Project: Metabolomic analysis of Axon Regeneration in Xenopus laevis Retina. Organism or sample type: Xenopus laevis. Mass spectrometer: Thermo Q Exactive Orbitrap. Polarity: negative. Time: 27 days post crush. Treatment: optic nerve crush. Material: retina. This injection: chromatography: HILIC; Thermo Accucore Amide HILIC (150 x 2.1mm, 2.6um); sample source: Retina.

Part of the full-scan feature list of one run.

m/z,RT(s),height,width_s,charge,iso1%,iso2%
146.9376,227,1.0e4,7,-,-,-
179.9021,227,9.7e3,7,-,-,-
264.9345,227,9.3e3,6,-,-,-
238.9315,227,9.1e3,4,-,-,-
146.9650,227,8.2e3,8,-,-,-
245.9473,227,7.6e3,8,-,-,-
196.9464,227,7.6e3,10,-,-,-
332.9220,227,6.9e3,7,-,-,-
151.0252,227,6.5e3,7,-,-,-
170.9434,227,6.1e3,9,-,-,-
452.9231,227,6.1e3,8,-,-,-
127.0002,227,6.0e3,4,-,-,-
178.8147,227,5.8e3,13,-,-,-
192.9283,227,5.7e3,6,-,-,-
235.9259,227,5.7e3,8,-,-,-
104.9527,227,5.3e3,8,-,-,-
145.9407,227,5.1e3,7,-,-,-
150.9406,227,4.9e3,8,-,-,-
249.9420,227,4.9e3,9,-,-,-
119.9459,227,4.8e3,9,-,-,-
118.9296,227,4.6e3,8,-,-,-
114.0162,227,4.4e3,12,-,-,-
204.9436,227,4.2e3,8,-,-,-
612.3309,227,4.0e3,7,1,39,-
311.1688,227,4.0e3,5,-,-,-
306.9193,227,3.9e3,6,-,-,-
400.9095,227,3.6e3,10,-,-,-
520.9102,227,3.6e3,9,-,-,-
88.0027,227,3.2e3,5,-,-,-
174.9554,227,3.2e3,9,-,-,-
468.8973,227,3.1e3,9,-,-,-
188.9325,227,3.0e3,12,-,-,-
257.9190,227,2.9e3,7,-,-,-
197.9626,227,2.9e3,13,-,-,-
265.1480,227,2.8e3,4,-,-,-
232.9317,227,2.5e3,13,-,-,-
203.9467,227,2.4e3,5,-,-,-
265.9508,227,2.3e3,9,-,-,-
159.8443,227,2.3e3,9,-,-,-
152.9245,227,2.2e3,9,-,-,-
107.9926,228,1.6e4,8,-,-,-
180.9724,233,3.8e4,4,-,-,-
190.9278,233,3.0e4,4,-,-,-
128.9585,233,2.3e4,4,-,-,-
248.9604,233,2.1e4,4,-,-,-
421.2268,233,1.2e4,4,-,-,-
316.9479,233,1.2e4,4,-,-,-
129.9747,233,1.0e4,4,-,-,-
137.0081,233,9.9e3,4,-,-,-
158.8458,233,9.1e3,4,-,-,-
186.0013,233,7.8e3,7,-,-,-
209.8334,233,4.2e3,4,-,-,-
170.9961,233,4.0e3,7,-,-,-
157.8714,237,5.7e3,5,-,-,-
187.8603,239,1.3e4,5,-,-,-
255.8221,241,4.7e4,4,-,-,-
257.8192,241,4.6e4,4,-,-,-
189.8574,241,4.0e4,4,-,-,-
158.8458,241,3.6e4,4,-,-,-
170.8701,241,3.6e4,6,-,-,-
180.9724,241,3.4e4,6,-,-,-
189.9309,241,3.3e4,4,-,-,-
180.8990,241,2.6e4,6,-,-,-
193.8150,241,2.6e4,3,-,-,-
148.0064,241,2.5e4,4,-,-,-
248.9604,241,2.4e4,6,-,-,-
172.8671,241,2.4e4,4,-,-,-
207.8363,241,2.2e4,4,-,-,-
138.8591,241,2.2e4,4,-,-,-
209.0676,241,2.1e4,6,-,-,-
205.8392,241,2.0e4,4,-,-,-
231.9314,241,2.0e4,4,-,-,-
157.8716,241,1.9e4,7,-,-,-
186.0013,241,1.8e4,4,-,-,-
146.9376,241,1.4e4,5,-,-,-
186.1030,241,1.4e4,6,-,-,-
214.1345,241,1.4e4,4,-,-,-
200.1188,241,1.3e4,5,-,-,-
259.8163,241,1.3e4,4,-,-,-
316.9480,241,1.3e4,6,-,-,-
123.9009,241,1.2e4,6,-,-,-
198.8079,241,1.2e4,4,-,-,-
135.9700,241,1.2e4,6,-,-,-
221.8002,241,1.2e4,8,-,-,-
223.7982,241,9.9e3,6,-,-,-
157.8702,241,9.7e3,6,-,-,-
381.1602,241,9.5e3,9,-,-,-
182.8960,241,9.1e3,4,-,-,-
129.9747,241,8.9e3,6,-,-,-
219.0965,241,8.8e3,5,-,-,-
150.0412,241,8.3e3,4,-,-,-
421.2269,241,7.5e3,6,-,-,-
173.0842,241,7.4e3,4,-,-,-
155.9696,241,7.1e3,6,-,-,-
126.9348,241,6.9e3,6,-,-,-
204.9436,241,6.6e3,5,-,-,-
235.9260,241,6.5e3,4,-,-,-
125.8991,241,6.5e3,5,-,-,-
206.0124,241,6.4e3,4,-,-,-
191.8545,241,6.2e3,4,-,-,-
209.8333,241,6.1e3,5,-,-,-
182.0219,241,6.1e3,6,-,-,-
305.9634,241,6.0e3,4,-,-,-
225.7954,241,6.0e3,6,-,-,-
174.9554,241,5.8e3,5,-,-,-
128.8770,241,5.4e3,5,-,-,-
249.9420,241,5.3e3,14,-,-,-
211.0647,241,5.2e3,7,-,-,-
142.8956,241,5.1e3,7,-,-,-
307.9608,241,5.1e3,7,-,-,-
203.7986,241,5.1e3,4,-,-,-
200.8049,241,4.8e3,6,-,-,-
612.3311,241,4.7e3,4,-,-,-
566.3466,241,4.5e3,4,-,-,-
125.8980,241,4.3e3,7,-,-,-
222.0800,241,4.2e3,9,-,-,-
328.1280,241,4.1e3,5,-,-,-
112.9823,241,4.0e3,9,-,-,-
162.9020,241,4.0e3,8,-,-,-
178.8147,241,4.0e3,7,-,-,-
176.8166,241,3.7e3,4,-,-,-
236.0958,241,3.7e3,8,-,-,-
151.0252,241,3.4e3,6,-,-,-
150.9406,241,3.3e3,17,-,-,-
267.0737,241,3.3e3,8,-,-,-
336.0780,241,3.3e3,10,-,-,-
265.8510,241,3.2e3,6,-,-,-
256.8220,241,3.1e3,4,-,-,-
117.0182,241,3.0e3,8,-,-,-
277.1307,241,2.9e3,6,-,-,-
418.0809,241,2.8e3,4,-,-,-
383.1572,241,2.8e3,7,-,-,-
284.0810,241,2.8e3,7,-,-,-
146.9650,241,2.6e3,8,-,-,-
309.9584,241,2.6e3,8,-,-,-
321.1029,241,2.5e3,6,-,-,-
167.9309,241,2.4e3,8,-,-,-
197.8893,241,2.4e3,4,-,-,-
230.0071,241,2.3e3,5,-,-,-
144.8927,241,2.2e3,5,-,-,-
84.9499,243,3.8e4,7,-,-,-
92.0058,243,3.8e4,4,-,-,-
105.0181,243,1.3e4,3,-,-,-
107.9926,243,1.1e4,13,-,-,-
118.0134,243,3.8e3,13,-,-,-
250.1115,243,3.4e3,10,-,-,-
128.9319,243,3.3e3,6,-,-,-
185.8650,243,3.1e3,6,-,-,-
88.0027,243,3.0e3,10,-,-,-
189.9309,245,2.1e4,8,-,-,-
258.9160,245,3.2e3,17,-,-,-
370.9708,245,3.1e3,10,-,-,-
368.9737,245,2.9e3,9,-,-,-
131.9903,248,3.3e3,13,-,-,-
91.0025,251,1.9e4,8,-,-,-
187.8603,252,4.7e4,4,-,-,-
190.9278,252,4.3e4,4,-,-,-
82.9706,252,4.3e4,8,-,-,-
158.8458,252,4.3e4,3,-,-,-
235.0834,252,4.2e4,6,-,-,-
170.8700,252,3.5e4,3,-,-,-
248.9604,252,3.5e4,4,-,-,-
92.0057,252,2.9e4,4,-,-,-
128.9585,252,2.9e4,4,-,-,-
189.8574,252,2.6e4,4,-,-,-
180.8989,252,2.5e4,4,-,-,-
172.8671,252,2.4e4,4,-,-,-
179.9020,252,2.2e4,4,-,-,-
158.9776,252,2.0e4,4,-,-,-
316.9479,252,1.8e4,5,-,-,-
129.9933,252,1.8e4,7,-,-,-
227.0162,252,1.3e4,7,-,-,-
102.9556,252,1.3e4,3,-,-,-
93.0066,252,1.3e4,4,-,-,-
225.0191,252,1.3e4,7,-,-,-
105.0181,252,1.2e4,4,-,-,-
171.8702,252,1.2e4,7,-,-,-
196.8106,252,9.9e3,3,-,-,-
107.9926,252,9.3e3,7,-,-,-
384.9355,252,8.9e3,6,-,-,-
421.2268,252,8.7e3,7,-,-,-
146.9377,252,8.5e3,4,-,-,-
145.9407,252,8.4e3,7,-,-,-
182.8960,252,8.3e3,6,-,-,-
181.8991,252,8.1e3,5,-,-,-
129.9747,252,7.8e3,5,-,-,-
148.9488,252,7.7e3,8,-,-,-
235.0480,252,7.0e3,4,-,-,-
126.8799,252,6.9e3,10,-,-,-
170.9434,252,6.7e3,7,-,-,-
196.9464,252,6.3e3,7,-,-,-
104.9526,252,6.3e3,8,-,-,-
238.9315,252,5.8e3,10,-,-,-
136.9088,252,5.8e3,6,-,-,-
150.0411,252,5.6e3,7,-,-,-
273.0044,252,5.4e3,10,-,-,-
275.0015,252,5.3e3,7,-,-,-
452.9230,252,5.0e3,7,-,-,-
174.8641,252,4.9e3,5,-,-,-
264.9344,252,4.6e3,15,-,-,-
237.0451,252,4.5e3,5,-,-,-
128.8770,252,4.5e3,5,-,-,-
192.9282,252,4.3e3,7,-,-,-
118.9296,252,4.3e3,8,-,-,-
257.9190,252,4.2e3,6,-,-,-
245.0769,252,4.1e3,6,-,-,-
332.9220,252,4.0e3,13,-,-,-
247.8900,252,3.6e3,6,-,-,-
127.0002,252,3.4e3,10,-,-,-
229.0132,252,3.4e3,8,-,-,-
195.8052,252,3.1e3,8,-,-,-
203.9467,252,3.0e3,7,-,-,-
184.8858,252,2.9e3,17,-,-,-
140.9117,252,2.9e3,12,-,-,-
322.9861,252,2.8e3,14,-,-,-
114.9886,252,2.8e3,9,-,-,-
117.0182,252,2.7e3,4,-,-,-
188.8606,252,2.6e3,9,-,-,-
374.9066,252,2.6e3,7,-,-,-
226.9656,252,2.5e3,7,-,-,-
177.9784,252,2.5e3,7,-,-,-
238.8581,252,2.4e3,13,-,-,-
225.8970,252,2.3e3,7,-,-,-
255.1058,252,2.3e3,7,-,-,-
186.8634,252,2.2e3,14,-,-,-
220.8139,252,2.2e3,10,-,-,-
135.9118,253,3.6e3,7,-,-,-
172.9405,253,3.2e3,7,-,-,-
119.9458,253,3.1e3,15,-,-,-
789.4107,253,2.8e3,12,-,-,-
520.9102,253,2.4e3,5,-,-,-
161.8414,255,3.6e4,7,1,11,-
259.8162,255,2.7e4,6,-,-,-
131.9904,255,1.2e4,6,-,-,-
256.8218,255,5.5e3,5,-,-,-
68.9944,255,5.3e3,9,-,-,-
223.8491,255,4.9e3,4,-,-,-
140.9170,255,2.4e3,15,-,-,-
261.8131,255,2.3e3,5,-,-,-
150.9460,256,2.5e3,14,-,-,-
159.8443,259,4.0e4,4,-,-,-
221.8520,259,1.5e4,6,-,-,-
441.6812,259,3.9e3,8,-,-,-
157.8621,259,3.9e3,13,-,-,-
179.8411,259,3.8e3,9,-,-,-
160.8426,260,2.4e4,4,-,-,-
163.8385,260,2.3e4,6,-,-,-
209.8333,260,2.0e4,10,-,-,-
219.8549,260,1.6e4,6,-,-,-
189.9310,260,1.1e4,5,-,-,-
316.9480,260,6.4e3,5,-,-,-
148.9488,260,5.5e3,4,-,-,-
164.8387,260,5.3e3,6,-,-,-
164.9264,260,5.1e3,13,-,-,-
162.8417,260,5.1e3,7,-,-,-
253.8268,260,4.6e3,7,-,-,-
258.8189,260,4.6e3,13,-,-,-
163.8461,260,4.1e3,6,-,-,-
177.8440,260,3.9e3,6,-,-,-
138.9199,260,3.4e3,14,-,-,-
110.8978,260,2.8e3,16,-,-,-
82.9528,261,2.4e4,4,-,-,-
92.9267,261,9.1e3,5,-,-,-
439.6842,261,3.7e3,8,-,-,-
72.9418,261,2.6e3,22,-,-,-
197.8009,262,3.6e3,13,-,-,-
82.9706,266,3.9e4,10,-,-,-
568.2683,266,4.9e3,12,1,39,-
94.9238,266,4.2e3,4,-,-,-
158.9901,267,2.5e4,10,-,-,-
211.8304,267,2.3e3,26,-,-,-
105.0181,270,5.7e3,12,-,-,-
160.8369,270,2.4e3,7,-,-,-
237.8611,272,2.7e3,12,-,-,-
158.8458,273,4.1e4,5,-,-,-
159.8443,273,4.1e4,4,-,-,-
134.8638,273,4.0e4,4,-,-,-
193.8150,273,3.3e4,7,-,-,-
259.8163,273,3.2e4,4,-,-,-
170.8700,273,2.5e4,5,-,-,-
190.9278,273,2.4e4,3,-,-,-
163.8385,273,2.3e4,5,-,-,-
169.8731,273,2.3e4,10,-,-,-
180.9723,273,2.2e4,5,-,-,-
180.8989,273,2.2e4,4,-,-,-
189.9309,273,2.2e4,5,-,-,-
179.9020,273,1.9e4,3,-,-,-
172.8671,273,1.8e4,6,-,-,-
248.9604,273,1.7e4,4,-,-,-
219.8549,273,1.1e4,4,-,-,-
316.9479,273,1.0e4,4,-,-,-
128.9585,273,1.0e4,6,-,-,-
189.8574,273,1.0e4,6,-,-,-
221.8520,273,9.2e3,4,-,-,-
174.0450,273,7.2e3,6,-,-,-
182.8960,273,6.1e3,5,-,-,-
126.8799,273,6.1e3,5,-,-,-
265.8509,273,6.0e3,6,-,-,-
258.8190,273,5.6e3,4,-,-,-
176.0421,273,5.4e3,4,-,-,-
384.9356,273,5.2e3,8,-,-,-
146.9376,273,5.1e3,15,-,-,-
215.8681,273,4.9e3,28,-,-,-
203.8438,273,4.9e3,7,-,-,-
194.1028,273,4.4e3,8,-,-,-
204.9436,273,3.9e3,18,-,-,-
443.6784,273,3.8e3,6,-,-,-
261.8133,273,3.7e3,4,-,-,-
217.8651,273,3.7e3,6,-,-,-
469.7125,273,3.6e3,18,-,-,-
184.0739,273,3.5e3,5,-,-,-
145.9407,273,3.4e3,15,-,-,-
123.9009,273,3.4e3,13,-,-,-
235.9259,273,3.2e3,12,-,-,-
135.9119,273,3.2e3,5,-,-,-
219.8450,273,3.1e3,9,-,-,-
223.8491,273,3.1e3,15,-,-,-
267.8481,273,3.1e3,26,-,-,-
125.8830,273,3.1e3,4,-,-,-
128.8770,273,2.9e3,6,-,-,-
174.8642,273,2.9e3,17,-,-,-
138.9058,273,2.8e3,5,-,-,-
203.9467,273,2.8e3,9,-,-,-
499.7233,273,2.5e3,13,-,-,-
471.7093,273,2.3e3,15,-,-,-
87.7157,273,2.2e3,5,-,-,-
134.8638,277,3.1e4,5,-,-,-
134.8650,277,1.9e4,5,-,-,-
171.8702,277,1.6e4,5,-,-,-
174.9553,277,1.6e4,5,-,-,-
187.8604,277,1.3e4,15,-,-,-
92.0057,277,1.2e4,4,-,-,-
92.9267,277,9.0e3,4,-,-,-
105.0181,277,8.5e3,4,-,-,-
94.9238,277,6.4e3,4,-,-,-
96.9588,277,4.6e3,4,-,-,-
176.0421,277,4.4e3,6,-,-,-
192.9283,277,3.9e3,4,-,-,-
184.0739,277,3.4e3,10,-,-,-
332.9220,277,2.9e3,26,-,-,-
154.8976,277,2.6e3,27,-,-,-
173.8672,277,2.6e3,22,-,-,-
117.9998,277,2.3e3,6,-,-,-
189.9309,278,1.8e4,5,-,-,-
164.8387,278,5.7e3,4,-,-,-
467.7155,279,2.3e3,26,-,-,-
248.9604,282,1.6e4,4,-,-,-
193.8150,282,1.6e4,7,-,-,-
238.9315,282,5.2e3,6,-,-,-
82.9706,288,4.7e4,5,-,-,-
94.9238,288,6.9e3,7,-,-,-
162.9815,288,5.6e3,7,-,-,-
116.0028,288,2.8e3,17,-,-,-
134.8638,290,1.1e4,6,-,-,-
92.0058,293,1.2e4,7,-,-,-
161.8414,294,4.4e4,5,-,-,-
180.9724,294,3.2e4,5,-,-,-
248.9604,294,2.4e4,4,-,-,-
193.8150,294,2.0e4,9,-,-,-
259.8163,294,1.9e4,7,-,-,-
180.8990,294,1.8e4,5,-,-,-
134.8641,294,1.5e4,7,-,-,-
189.9309,294,1.2e4,6,-,-,-
134.8650,294,1.1e4,5,-,-,-
221.8520,294,9.2e3,8,-,-,-
128.9585,294,8.5e3,7,-,-,-
137.0081,294,8.3e3,5,-,-,-
170.9434,294,7.0e3,8,-,-,-
441.6813,294,6.9e3,12,-,-,-
439.6842,294,6.4e3,8,-,-,-
384.9356,294,5.9e3,9,-,-,-
108.9008,294,4.3e3,9,-,-,-
104.9527,294,4.1e3,7,-,-,-
264.9345,294,3.8e3,5,-,-,-
256.8218,294,3.7e3,8,-,-,-
150.8857,294,3.4e3,12,-,-,-
244.0956,294,3.2e3,9,-,-,-
228.9026,294,3.1e3,6,-,-,-
437.6873,294,3.1e3,21,-,-,-
452.9230,294,2.8e3,10,-,-,-
411.6530,294,2.5e3,5,-,-,-
242.9433,294,2.3e3,13,-,-,-
172.9405,294,2.3e3,19,-,-,-
82.9706,295,4.1e4,8,-,-,-
92.9268,295,1.3e4,8,-,-,-
102.9556,295,1.2e4,7,-,-,-
82.9528,295,9.7e3,5,-,-,-
94.9238,295,8.9e3,8,-,-,-
105.0181,295,6.5e3,10,-,-,-
93.0067,295,4.2e3,6,-,-,-
158.8458,303,3.2e4,4,-,-,-
190.9278,303,2.1e4,4,-,-,-
159.8443,303,1.9e4,6,-,-,-
193.8150,303,1.5e4,6,-,-,-
259.8163,303,1.4e4,6,-,-,-
219.8550,303,1.4e4,4,-,-,-
92.9268,303,1.0e4,5,-,-,-
102.9556,303,9.9e3,4,-,-,-
221.8521,303,9.2e3,5,-,-,-
171.8702,303,7.4e3,6,-,-,-
